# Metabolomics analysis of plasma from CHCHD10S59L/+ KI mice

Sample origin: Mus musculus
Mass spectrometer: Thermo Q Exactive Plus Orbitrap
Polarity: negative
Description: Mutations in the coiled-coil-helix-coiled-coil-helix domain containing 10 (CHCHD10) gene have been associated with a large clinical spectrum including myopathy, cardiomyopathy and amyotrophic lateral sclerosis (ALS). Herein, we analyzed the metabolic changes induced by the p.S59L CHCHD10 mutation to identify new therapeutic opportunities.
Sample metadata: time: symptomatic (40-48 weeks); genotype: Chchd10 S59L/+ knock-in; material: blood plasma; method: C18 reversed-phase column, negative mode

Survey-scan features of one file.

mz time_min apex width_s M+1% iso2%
61.987 5.99 3.1e5 12 - -
118.926 6.00 2.7e5 2 - -
187.061 6.01 2.3e5 10 - -
117.918 6.01 2.0e5 3 - -
99.044 6.01 1.6e5 4 - -
131.070 6.01 1.4e5 4 - -
325.974 6.02 2.5e5 4 14 -
135.044 6.02 2.2e5 4 11 -
249.038 6.03 5.2e5 4 14 -
163.039 6.03 2.7e5 4 12 -
270.121 6.05 1.5e5 3 - -
232.976 6.06 6.2e5 10 8 6
117.918 6.06 2.0e5 4 - -
118.926 6.07 2.9e5 4 - -
117.018 6.09 2.1e5 171 - -
128.959 6.09 1.5e5 351 - -
382.101 6.12 4.3e5 3 12 -
61.987 6.14 3.0e5 5 - -
132.867 6.15 3.4e5 34 - -
118.926 6.16 2.8e5 2 - -
226.120 6.16 8.2e5 4 14 -
61.987 6.17 2.8e5 3 - -
208.061 6.18 1.5e5 3 - -
99.925 6.18 6.9e5 54 - -
270.121 6.20 1.5e5 4 - -
119.034 6.21 4.0e5 21 - -
132.867 6.21 3.2e5 3 - -
231.087 6.22 2.0e5 4 - -
215.082 6.22 2.0e5 3 - -
61.987 6.23 2.9e5 2 - -
118.926 6.24 2.8e5 2 - -
61.987 6.26 2.8e5 1 - -
131.070 6.26 1.4e5 5 - -
259.130 6.27 6.6e5 3 - -
207.114 6.27 3.9e5 3 14 -
156.066 6.29 2.4e5 4 - -
233.103 6.30 1.7e5 4 - -
118.926 6.30 2.9e5 1 - -
229.003 6.31 1.9e5 47 - -
167.032 6.33 8.7e5 50 - -
158.081 6.34 2.3e5 5 9 -
144.045 6.39 4.1e5 6 - -
61.987 6.39 3.1e5 16 - -
117.918 6.40 2.2e5 6 - -
118.926 6.45 3.1e5 10 - -
258.042 6.45 1.9e5 3 - -
136.871 6.47 3.4e5 87 - -
171.066 6.48 1.7e5 31 - -
281.112 6.49 3.9e5 3 12 -
128.034 6.50 4.2e5 140 - -
227.104 6.54 2.4e5 5 13 -
117.918 6.55 2.1e5 6 - -
118.926 6.57 3.0e5 6 - -
232.065 6.57 1.4e5 4 - -
226.070 6.57 3.2e5 4 10 -
61.987 6.57 3.0e5 5 - -
118.926 6.59 3.0e5 2 - -
174.022 6.61 2.0e5 6 - -
131.034 6.61 3.5e5 93 - -
187.873 6.62 1.7e5 135 - -
117.918 6.63 2.6e5 3 - -
118.926 6.65 3.1e5 3 - -
269.067 6.65 2.4e5 4 18 -
117.918 6.65 2.2e5 5 - -
113.023 6.67 2.0e5 35 - -
219.087 6.68 6.4e5 26 - -
90.932 6.70 2.3e5 209 - -
118.926 6.71 2.7e5 4 - -
119.034 6.73 3.9e5 19 - -
139.039 6.74 1.9e5 27 - -
118.926 6.74 2.8e5 2 - -
321.150 6.77 3.0e5 3 15 -
118.926 6.77 2.7e5 1 - -
182.045 6.77 1.9e5 3 - -
96.968 6.80 3.3e5 133 - -
118.926 6.81 2.8e5 5 - -
178.977 6.81 1.8e5 214 - -
117.918 6.84 2.2e5 8 - -
61.987 6.85 3.0e5 5 - -
393.081 6.87 1.4e5 4 18 -
216.981 6.87 2.0e5 8 - -
118.926 6.89 2.9e5 2 - -
146.960 6.91 3.5e5 78 - -
175.097 6.91 2.6e5 3 10 -
189.076 6.91 2.7e5 16 12 -
251.114 6.92 3.8e5 6 - -
235.119 6.92 2.4e5 3 12 -
61.987 6.94 3.1e5 5 - -
315.097 6.95 2.0e5 3 15 -
118.926 6.97 2.9e5 5 - -
117.918 6.98 2.3e5 3 - -
158.081 7.01 5.2e5 4 - -
190.982 7.01 3.7e5 10 - -
61.987 7.02 2.8e5 3 - -
109.028 7.03 4.7e5 10 8 -
246.992 7.05 3.9e5 8 - -
323.135 7.06 2.7e5 3 15 -
372.094 7.06 1.9e5 4 - -
157.050 7.07 1.4e5 5 - -
118.926 7.08 3.0e5 5 - -
163.897 7.09 1.4e5 161 - -
118.926 7.10 3.0e5 1 - -
263.029 7.10 1.6e5 5 - -
379.092 7.10 7.7e5 3 20 -
308.010 7.10 6.6e5 4 14 -
368.979 7.10 4.2e5 4 17 -
357.110 7.10 4.1e5 2 21 -
157.862 7.10 3.8e5 143 - -
317.969 7.10 2.5e5 4 - -
238.007 7.10 2.4e5 4 10 -
179.047 7.10 2.3e5 3 - -
148.040 7.10 2.2e5 4 - -
375.997 7.10 2.0e5 5 - -
306.980 7.10 1.9e5 3 - -
290.065 7.10 1.6e5 4 - -
122.893 7.11 4.7e5 70 - -
348.922 7.11 2.7e5 3 - -
338.893 7.11 2.2e5 3 - -
340.890 7.11 1.9e5 3 - -
350.919 7.11 1.5e5 3 - -
277.977 7.11 5.0e5 4 15 24
322.974 7.11 3.2e5 5 - -
124.890 7.11 1.5e5 78 - -
207.837 7.12 7.4e5 75 - -
236.010 7.12 6.5e5 5 - -
217.865 7.12 6.2e5 154 - -
119.034 7.12 4.1e5 21 - -
314.027 7.12 4.0e5 5 - -
340.985 7.12 3.8e5 4 16 -
355.000 7.12 3.4e5 4 - -
180.055 7.12 2.7e5 4 - -
113.023 7.12 2.0e5 25 - -
220.065 7.12 1.9e5 4 - -
125.872 7.12 1.9e5 125 - -
178.864 7.12 1.5e5 118 - -
136.871 7.12 3.3e5 56 - -
61.987 7.13 3.6e5 17 - -
118.926 7.13 3.5e5 3 - -
180.861 7.14 1.9e5 141 - -
326.089 7.15 1.8e5 4 - -
134.874 7.17 2.8e5 202 - -
282.990 7.17 4.2e5 6 11 -
118.926 7.17 2.8e5 2 - -
118.926 7.25 2.8e5 3 - -
236.930 7.25 1.6e5 82 - -
252.088 7.28 3.4e5 4 - -
201.076 7.29 3.9e5 17 - -
118.926 7.29 2.9e5 3 - -
203.092 7.31 4.8e5 4 10 -
118.926 7.31 2.7e5 3 - -
180.033 7.31 7.5e5 8 - -
341.088 7.36 4.5e5 4 18 -
217.017 7.38 4.0e5 5 - -
131.070 7.39 6.6e5 4 - -
199.058 7.40 1.4e5 3 - -
61.987 7.40 3.1e5 13 - -
201.889 7.41 1.4e5 46 - -
118.926 7.42 3.1e5 6 - -
411.128 7.44 1.6e5 3 24 -
103.919 7.45 7.3e5 92 - -
230.103 7.46 1.9e5 4 - -
332.126 7.46 4.9e5 3 21 -
252.979 7.46 1.9e5 6 - -
317.092 7.47 2.3e5 7 - -
246.992 7.48 4.1e5 7 - -
203.056 7.52 2.1e5 19 - -
243.019 7.54 1.5e5 15 - -
181.048 7.55 8.1e5 15 9 -
107.049 7.55 3.1e5 3 12 -
151.039 7.55 2.3e5 4 14 -
97.065 7.55 2.1e5 6 - -
119.034 7.55 3.7e5 8 - -
115.075 7.55 1.7e5 10 - -
303.989 7.55 1.6e5 13 - -
249.036 7.55 1.6e5 14 - -
118.926 7.56 3.2e5 10 - -
387.142 7.57 1.4e5 4 - -
130.086 7.57 1.4e5 5 - -
293.125 7.57 2.1e5 3 12 -
118.991 7.59 1.9e5 16 - -
165.019 7.60 4.4e5 31 - -
285.135 7.60 1.8e5 6 - -
118.926 7.61 3.2e5 2 - -
331.140 7.61 2.8e5 7 17 -
321.112 7.62 1.4e5 6 - -
200.986 7.63 5.7e5 6 9 6
132.867 7.63 4.6e5 95 - -
162.982 7.63 1.9e5 16 - -
172.040 7.64 2.0e5 4 - -
119.034 7.65 4.0e5 3 - -
103.039 7.65 1.9e5 96 - -
61.987 7.67 3.3e5 31 - -
231.992 7.67 1.8e5 9 - -
143.070 7.67 1.4e5 9 - -
295.140 7.68 4.0e5 4 15 -
235.072 7.70 2.5e5 4 - -
186.113 7.73 4.3e5 20 10 -
281.115 7.73 1.9e5 4 17 -
241.119 7.74 2.0e5 3 17 -
188.092 7.74 4.3e5 4 12 -
